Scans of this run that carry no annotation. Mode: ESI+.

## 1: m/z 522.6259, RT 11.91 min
- Abundant: 184.9780	227.0654	321.0226	389.0446	520.8349
- Less abundant: 135.1181	217.0322	228.0703	250.1085	251.2085	302.0373	335.3231	336.2716	385.3707	455.1490	457.0770	482.1342	489.5458	490.0392	502.7960	519.6333	519.8061

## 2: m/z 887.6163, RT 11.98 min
- Abundant: 227.0636	591.5525	592.5574	885.9900
- Less abundant: 431.1300	531.5015	549.5159	559.5091	609.5712	610.5737	703.2155
- Low abundance: 363.1055	499.1439	503.5000	515.4943	548.5105	560.5108	567.1634	575.5476	608.5627	869.9949	870.9922

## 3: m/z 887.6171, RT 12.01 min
- Abundant: 591.5549	609.5742	885.9918
- Less abundant: 227.0642	363.1043	531.5034	549.5174	592.5576	869.9762
- Low abundance: 431.1243	473.4715	515.4992	548.5360	558.4994	559.5117	575.5538	576.5552	608.5698	610.5794	611.5742	826.9464	871.0054

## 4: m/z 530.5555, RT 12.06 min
- Abundant: 226.9493
- Less abundant: 158.9626	227.9586	228.9529	362.9253	430.9206	528.5467
- Low abundance: 194.1237	200.9481	211.9961	273.8308	284.8041	294.9410	301.2242	353.2679	363.9188	481.9337	485.5584	496.3098	511.0006	518.4966	527.6004

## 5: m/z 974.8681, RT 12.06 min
- Abundant: 226.9485	362.9232	430.9086	838.8315
- Less abundant: 158.9610	294.9346	363.9387	466.5265	566.8865	574.2792	606.3032	634.8755	702.8621	729.3217	838.4264	839.4865	840.4972	841.4988	929.4548	971.6111
- Low abundance: 353.2641	565.3189

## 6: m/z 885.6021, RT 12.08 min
- Abundant: 226.9509	559.2273	591.2576	592.2644	609.2676
- Less abundant: 362.9287	430.9091	473.2307	515.2415	531.2377	536.2462	548.2480	549.2437	550.2496	575.2681	576.2681	593.2725	610.2763	825.5361	826.5238	869.5595	870.5522

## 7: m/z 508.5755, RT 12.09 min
- Abundant: 130.1198	226.9531	242.2828	256.2591	257.3050	270.3149	277.7255	282.7131	284.2918	289.0905	310.3089	327.0675	340.3561	368.2196	385.3294	444.9821	455.2771	505.3135	505.5222	506.5612	506.9703
- Less abundant: 257.2604

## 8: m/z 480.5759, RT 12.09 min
- Abundant: 226.9531	244.0239	256.2971	257.3082	308.3276	312.3070	382.3074	441.2975

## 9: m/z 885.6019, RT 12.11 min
- Abundant: 591.2634	609.2726
- Less abundant: 158.9679	226.9525	362.9256	515.2516	516.2488	531.2371	548.2534	549.2564	559.2391	560.2502	575.2668	592.2657	608.2637	702.8630
- Low abundance: 249.0731	547.2671	590.2617	593.2694	825.5312	870.5727

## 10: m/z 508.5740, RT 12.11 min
- Abundant: 256.2649	257.2723	270.3138	284.2950
- Less abundant: 158.9726	200.2045	236.9302	240.2759	256.0061	273.9447	284.3207	314.9885	334.9789	340.3524	368.3868	439.1418	486.7009	493.0444	505.5158	506.2890	506.5218	506.5589

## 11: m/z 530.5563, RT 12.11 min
- Abundant: 158.9635	226.9514
- Less abundant: 238.0283	306.8919	325.0001	362.9273	420.8692	430.9236	496.3158	528.5612

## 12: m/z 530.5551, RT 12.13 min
- Abundant: 226.9520
- Less abundant: 158.9656	200.8663	227.9546	362.9282	430.9051	498.8318	501.1817	528.5153	528.5471
- Low abundance: 185.8844	209.1215	264.2293	294.9420	303.8095	320.6970	326.8857	352.3179	401.9356	406.1484	477.2178	527.5688

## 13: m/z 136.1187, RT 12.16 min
- Abundant: 57.8922	102.0530	106.0670	106.0893	107.0695	120.0702	121.0868	122.0856	134.0771
- Less abundant: 134.1001

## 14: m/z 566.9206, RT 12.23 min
- Abundant: 159.0427	227.0678	363.1103	431.1359
- Less abundant: 295.0883
- Low abundance: 160.0536	227.0155	228.0693	296.0808	360.1516	364.1162	365.1108	398.3597	426.6599	429.2133	433.1426	466.7625	471.9425	499.1516	503.7613	510.8235	530.7935

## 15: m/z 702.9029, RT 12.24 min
- Abundant: 159.0451	227.0654	363.1125	431.1322
- Less abundant: 295.0892	432.1358	499.1550	567.1843
- Low abundance: 177.0582	177.1774	229.0749	251.2583	269.1072	365.4491	379.1661	500.1662	541.1656	567.2599	575.6598	635.1974	699.8668	700.8257

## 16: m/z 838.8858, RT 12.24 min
- Abundant: 227.0669	431.1334	567.1772
- Less abundant: 159.0435	243.0583	301.3546	363.1110	583.5461	584.5568	635.2014	636.2153	703.2258	704.2346	771.2511	795.3286
- Low abundance: 228.0696	259.2160	432.1316	499.1582	499.2494	503.0466	772.2986

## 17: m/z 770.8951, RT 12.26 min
- Abundant: 227.0676	431.1332	499.1515
- Less abundant: 159.0450	363.1099	567.1813	635.1936	703.2133
- Low abundance: 91.0251	228.0713	264.2568	321.0348	375.1262	403.2266	432.1434	478.7794	499.2143	555.7216	588.3348	601.7089	635.2645	768.8809

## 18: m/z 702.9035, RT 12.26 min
- Abundant: 159.0429	227.0664	363.1142	431.1347
- Less abundant: 430.7784	499.1609	567.1779	702.9058
- Low abundance: 161.0957	198.1532	229.0681	249.2807	471.3463	492.7278	494.8142	500.1647	548.4290	573.4651	622.7521	635.1978	635.8467	636.1882

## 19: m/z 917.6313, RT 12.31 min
- Abundant: 551.5415	552.5473	639.6043
- Less abundant: 227.0661	553.5510	579.5467	640.6082	830.9851
- Low abundance: 499.1507	537.5198	538.5190	554.5502	580.5573	607.5580	608.5638	638.6005	641.6072	831.9902	832.9913	916.0037

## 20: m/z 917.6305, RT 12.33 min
- Abundant: 551.5300	552.5364
- Less abundant: 553.5405	579.5338	607.5464	639.5887	830.9658
- Low abundance: 227.0589	608.5438	640.5917	641.5934	831.9730

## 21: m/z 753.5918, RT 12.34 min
- Abundant: 227.0615	497.5466	498.5685
- Less abundant: 159.0406	263.2428	277.0799	295.0858	310.1531	311.1883	363.1025	380.1085	432.1135	448.1262	450.1246	498.5287	509.8317	552.7698	661.5527	709.7303	710.7285	711.7419	749.8632

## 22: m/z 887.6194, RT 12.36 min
- Abundant: 227.0564	531.4835	549.4995	591.5302	592.5372	609.5511	610.5534
- Less abundant: 466.7285	485.4594	503.4842	532.4822	548.5128	550.5075	559.4966	576.5365	593.5413	607.5375	608.5411	611.5550	753.8950	885.9625
- Low abundance: 537.4724

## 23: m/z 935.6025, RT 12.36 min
- Abundant: 227.0543	503.4791	557.5052	573.5100	574.5134	629.5253	661.5679
- Less abundant: 159.0364	228.0565	364.0948	431.1101	501.4626	504.4860	575.5279	607.5435	617.5574	630.5314	633.5728	635.1646	662.5750	663.5784	703.2039

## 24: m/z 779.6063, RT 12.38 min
- Abundant: 135.1783	145.1225	155.1765	159.0374	203.1505	217.2159	227.0596	279.2086	363.0861	370.0334	380.0781	431.1128	437.2204	495.5907	497.5376	523.5599	524.5729	524.6341	525.5658	591.3342	617.7897	642.7330

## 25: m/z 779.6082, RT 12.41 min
- Abundant: 227.0537	497.5328	523.5632
- Less abundant: 159.0325	363.0900	467.7431	473.1165	524.5603	525.5624	558.1280	776.9288	777.8948	777.9337	777.9708
- Low abundance: 105.0576	121.1523	201.1714	560.1098	582.6219	652.1481	703.7617	735.0341

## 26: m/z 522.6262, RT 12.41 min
- Abundant: 181.2101	184.9705	227.0538	227.0786	228.0567	321.0070	390.0213	431.1065	465.7346	487.5429	509.4593	519.8013	520.5530	520.7281	520.7664	520.8227	521.0593

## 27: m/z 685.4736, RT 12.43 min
- Abundant: 91.0334	136.1753	159.0403	194.9632	227.0519	318.2905	363.0907	431.1264	453.5121	516.0101	521.8331	523.8177	584.1617	617.6853	644.2626	682.7963	683.8840

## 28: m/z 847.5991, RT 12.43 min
- Abundant: 779.9192	780.9219
- Less abundant: 227.0553	497.5289	523.5637	719.8456	781.9272
- Low abundance: 175.0095	299.2125	363.1090	437.0827	452.0336	483.5782	523.6310	524.5779	551.6248	578.7419	580.7024	703.1768	783.9013	801.9099	844.0351

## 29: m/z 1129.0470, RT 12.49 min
- Abundant: 466.7451	467.7504
- Less abundant: 227.0538	431.1164
- Low abundance: 159.0416	177.0618	329.0420	363.0858	395.4308	447.1245	448.1100	463.4611	464.4774	467.8042	471.4757	661.5679	673.7851	686.7490	720.1607	779.9232	975.2695	1061.1752

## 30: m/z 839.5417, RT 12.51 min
- Abundant: 226.9642	839.5392
- Less abundant: 158.9719	362.9460	430.9335	498.9252	566.9199	583.2844	584.2866	634.9131	702.9022
- Low abundance: 176.1536	179.1319	199.7755	294.9521	362.3560	566.5901	674.2807	685.4720	770.9045	826.0300	837.5778

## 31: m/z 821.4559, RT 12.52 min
- Abundant: 685.4734	686.4772
- Less abundant: 161.1135	226.9684	687.4848	817.5632
- Low abundance: 108.9105	114.0888	160.1220	218.9394	311.9420	341.0704	354.2933	362.9511	376.2208	422.3126	430.9418	500.3842	621.5653	685.8587	688.4891	690.4661

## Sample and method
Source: Cyanobacteria
MS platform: maXis
Study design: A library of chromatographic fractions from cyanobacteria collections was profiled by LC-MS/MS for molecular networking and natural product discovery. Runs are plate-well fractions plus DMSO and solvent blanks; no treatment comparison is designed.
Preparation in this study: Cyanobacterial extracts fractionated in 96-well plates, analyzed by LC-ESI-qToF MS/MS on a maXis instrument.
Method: LC-ESI-qToF MS/MS, maXis
Dataset: Cyanobacteria
